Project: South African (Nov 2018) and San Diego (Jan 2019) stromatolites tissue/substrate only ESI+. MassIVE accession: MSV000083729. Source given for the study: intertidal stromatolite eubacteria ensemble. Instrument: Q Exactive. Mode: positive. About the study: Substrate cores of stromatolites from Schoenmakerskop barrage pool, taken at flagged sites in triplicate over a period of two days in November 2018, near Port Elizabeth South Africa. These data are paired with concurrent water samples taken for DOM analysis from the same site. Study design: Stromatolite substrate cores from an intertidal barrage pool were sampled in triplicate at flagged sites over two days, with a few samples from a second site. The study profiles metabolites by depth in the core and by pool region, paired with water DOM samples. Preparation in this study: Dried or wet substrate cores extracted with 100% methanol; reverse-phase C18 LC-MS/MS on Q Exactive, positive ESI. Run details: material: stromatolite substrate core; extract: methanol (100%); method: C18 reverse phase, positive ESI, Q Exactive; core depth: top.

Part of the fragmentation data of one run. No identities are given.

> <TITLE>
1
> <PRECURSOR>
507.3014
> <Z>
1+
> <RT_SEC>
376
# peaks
97.0285|1000;104.9684|42;162.9744|33;164.9890|50;194.9994|272;
219.0004|34;227.2323|28;237.0107|164;507.3025|917
$$$$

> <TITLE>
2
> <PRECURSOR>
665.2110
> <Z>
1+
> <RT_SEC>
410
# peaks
156.8526|39;240.7666|39;243.1356|84;537.2768|56;555.2854|57;
573.2536|61;575.2509|75;591.2590|65;593.2590|137;609.3864|43;
627.2383|312;629.2362|1000;665.2142|104
$$$$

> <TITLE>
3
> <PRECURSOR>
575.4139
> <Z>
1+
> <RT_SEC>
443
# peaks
177.0883|1000;193.1197|535;221.1158|22;237.1458|79;281.1721|210;
297.2036|49;309.2029|111;353.2304|26;413.2873|105
$$$$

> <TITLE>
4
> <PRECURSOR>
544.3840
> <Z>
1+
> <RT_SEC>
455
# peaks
133.0647|66;151.0754|63;161.0599|135;179.0702|158;189.0540|95;
197.0810|124;207.0654|222;225.0759|1000;243.0866|122
$$$$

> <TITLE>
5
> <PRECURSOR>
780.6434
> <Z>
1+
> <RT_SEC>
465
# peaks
118.0863|235;189.0438|39;252.1441|745;347.9931|47;410.7138|49;
454.3913|85;483.4954|46;486.1881|41;498.3776|328;507.8647|47;
516.3901|488;609.4492|53;780.6389|1000
$$$$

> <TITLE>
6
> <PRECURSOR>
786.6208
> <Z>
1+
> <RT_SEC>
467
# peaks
85.0912|56;113.0600|92;184.0732|618;214.2515|62;417.2967|92;
650.9903|73;699.5545|1000;712.5864|157;729.3193|76;770.8611|79;
786.6243|576
$$$$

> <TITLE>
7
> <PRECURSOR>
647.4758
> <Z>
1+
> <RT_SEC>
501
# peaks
86.9037|29;91.8699|46;157.8033|29;164.9206|89;177.0884|1000;
193.1197|906;207.1362|40;209.1501|49;236.0177|30;237.1457|125;
265.1788|43;281.1715|152;297.2027|74;309.2030|113;437.2370|35;
632.9532|34
$$$$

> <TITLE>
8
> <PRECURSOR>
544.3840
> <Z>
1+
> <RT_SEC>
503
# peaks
109.1012|23;133.0646|24;151.0751|132;179.0698|145;197.0809|281;
207.0651|174;225.0758|1000;281.1384|329;355.2112|52;411.2716|28
$$$$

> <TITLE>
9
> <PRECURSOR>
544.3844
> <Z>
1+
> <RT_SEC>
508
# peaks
91.0544|31;105.0700|34;133.0647|142;137.0596|51;161.0599|274;
165.0546|50;179.0703|254;183.0652|346;189.0543|117;197.0809|47;
207.0652|451;225.0759|1000;243.0855|27;253.1442|27;263.1271|65;
281.1384|229;299.1483|59;355.2111|72
$$$$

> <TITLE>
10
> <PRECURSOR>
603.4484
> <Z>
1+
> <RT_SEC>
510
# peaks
177.0883|1000;193.1195|704;209.1514|41;237.1454|62;281.1718|131;
297.2037|30;309.2036|218;325.2340|32;353.2299|27;413.2865|92;
441.3179|36
$$$$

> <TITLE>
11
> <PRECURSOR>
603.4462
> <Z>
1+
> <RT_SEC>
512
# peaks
177.0883|1000;193.1196|641;209.1513|48;237.1457|73;281.1725|128;
297.2036|33;309.2036|235;325.2350|38;337.2343|42;413.2857|67;
441.3185|92
$$$$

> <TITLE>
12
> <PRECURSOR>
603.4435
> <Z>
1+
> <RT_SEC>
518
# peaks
133.1151|46;138.9008|34;177.0883|1000;193.1197|806;200.8236|35;
209.1499|62;237.1446|80;281.1714|129;309.2041|73;337.2350|138;
390.0019|36;441.3179|167;459.9202|40;495.8142|38;537.3801|41
$$$$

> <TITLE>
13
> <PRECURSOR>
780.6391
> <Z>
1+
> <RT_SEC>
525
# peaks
118.0861|202;132.1295|42;160.0983|54;197.8668|43;236.1512|42;
252.1198|59;252.1445|919;281.1960|55;335.7867|45;454.3880|64;
498.3795|333;516.3895|547;717.3212|52;762.5873|163;780.6353|1000
$$$$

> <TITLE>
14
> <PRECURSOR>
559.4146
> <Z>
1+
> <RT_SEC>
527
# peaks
133.0647|68;151.0756|95;177.0883|1000;179.0706|139;180.0736|50;
193.1197|807;197.0809|291;198.0840|161;209.1513|51;237.1453|62;
239.0912|93;240.0947|43;281.1723|114;309.2037|247;325.2354|38;
337.2349|106;413.2871|113;441.3189|136
$$$$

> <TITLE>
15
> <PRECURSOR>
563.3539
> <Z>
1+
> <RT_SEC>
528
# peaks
112.1414|34;133.0648|100;151.0752|157;179.0690|177;197.0807|510;
239.0913|54;256.8011|41;279.0856|47;291.7108|39;387.0240|40;
391.2084|98;451.2346|68;477.7197|38;503.3339|100;563.3549|1000
$$$$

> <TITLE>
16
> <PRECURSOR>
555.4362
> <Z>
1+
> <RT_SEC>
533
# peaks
79.0957|37;91.8636|37;163.1117|61;168.0043|41;169.2074|37;
181.1223|364;208.1331|119;236.1283|1000;241.0931|43;254.1391|251;
264.1237|39;277.1246|41;403.4830|44
$$$$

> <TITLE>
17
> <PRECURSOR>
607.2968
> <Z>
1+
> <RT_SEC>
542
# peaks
142.9388|182;164.9205|979;250.2540|76;298.9317|54;403.1650|47;
461.2365|72;547.2695|603;607.2924|1000
$$$$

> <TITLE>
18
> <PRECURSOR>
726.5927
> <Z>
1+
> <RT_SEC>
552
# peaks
101.9004|51;110.0416|57;111.8682|54;144.1019|194;217.7658|59;
236.1499|862;238.8253|78;252.1444|151;316.0963|64;452.3351|79;
456.3675|73;470.3485|184;474.3767|175;708.5773|1000;726.5977|316
$$$$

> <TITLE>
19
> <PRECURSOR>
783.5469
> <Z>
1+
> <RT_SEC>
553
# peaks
120.9981|45;347.2186|383;349.1122|50;459.3167|318;783.5477|1000
$$$$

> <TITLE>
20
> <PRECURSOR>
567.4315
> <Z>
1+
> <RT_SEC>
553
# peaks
97.0285|23;105.0700|26;119.0491|27;121.0650|21;147.1169|37;
159.1167|22;174.1272|47;175.1118|91;202.1226|338;203.1069|24;
220.1334|160;221.1167|25;230.1177|66;248.1283|519;266.1388|1000;
378.2654|31
$$$$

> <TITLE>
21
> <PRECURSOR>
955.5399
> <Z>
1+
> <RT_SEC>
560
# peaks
154.0483|76;208.9697|72;513.1776|635;523.1569|431;532.6523|73;
551.1893|82;555.1887|1000;572.1927|486;595.1777|108;627.2081|909;
645.2205|529;677.2410|71;683.7002|68;918.1443|81
$$$$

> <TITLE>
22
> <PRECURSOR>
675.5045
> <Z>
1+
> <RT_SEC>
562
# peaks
164.9203|72;177.0883|1000;193.1196|976;209.1514|107;232.9083|23;
237.1458|112;265.1771|42;281.1720|58;297.2024|22;309.2038|267;
325.2340|86;337.2350|23;441.3164|28
$$$$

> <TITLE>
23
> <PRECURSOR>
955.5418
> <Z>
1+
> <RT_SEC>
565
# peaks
94.0436|61;284.1169|64;513.1773|658;523.1586|467;551.1976|94;
555.1878|1000;572.1909|755;595.1866|82;609.1965|115;627.2090|907;
631.7258|74;645.2208|641;677.2463|234
$$$$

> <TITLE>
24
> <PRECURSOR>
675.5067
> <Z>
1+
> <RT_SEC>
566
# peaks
164.9208|86;177.0883|801;193.1196|1000;209.1507|99;237.1456|93;
265.1760|48;281.1720|50;309.2038|280;325.2349|99;337.2353|52;
441.3170|48
$$$$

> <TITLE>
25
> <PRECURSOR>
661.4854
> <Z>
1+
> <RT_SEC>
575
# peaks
119.9906|26;177.0883|1000;193.1196|805;209.1508|60;237.1467|130;
265.1776|198;281.1724|33;309.2030|255;319.9620|35;325.2344|44;
334.7158|32;337.2338|84;369.2607|36;388.4057|26;397.2931|50;
411.8282|30;441.3185|88;469.3464|39
$$$$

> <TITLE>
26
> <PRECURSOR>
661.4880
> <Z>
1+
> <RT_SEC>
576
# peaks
138.9488|35;177.0883|1000;179.1041|38;193.1197|811;209.1510|108;
237.1460|144;265.1772|222;281.1745|55;297.2029|47;309.2032|246;
325.2340|67;337.2339|112;381.2585|41;441.3203|64;561.9709|39
$$$$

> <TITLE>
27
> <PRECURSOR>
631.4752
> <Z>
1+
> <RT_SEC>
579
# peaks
86.9083|25;91.8705|36;95.0854|25;177.0884|1000;193.1196|967;
209.1508|82;237.1460|76;265.1767|33;281.1718|51;295.3400|26;
309.2048|199;325.2352|53;337.2353|202;345.0859|33;381.2606|38;
417.3200|33;441.3172|38;469.3505|152
$$$$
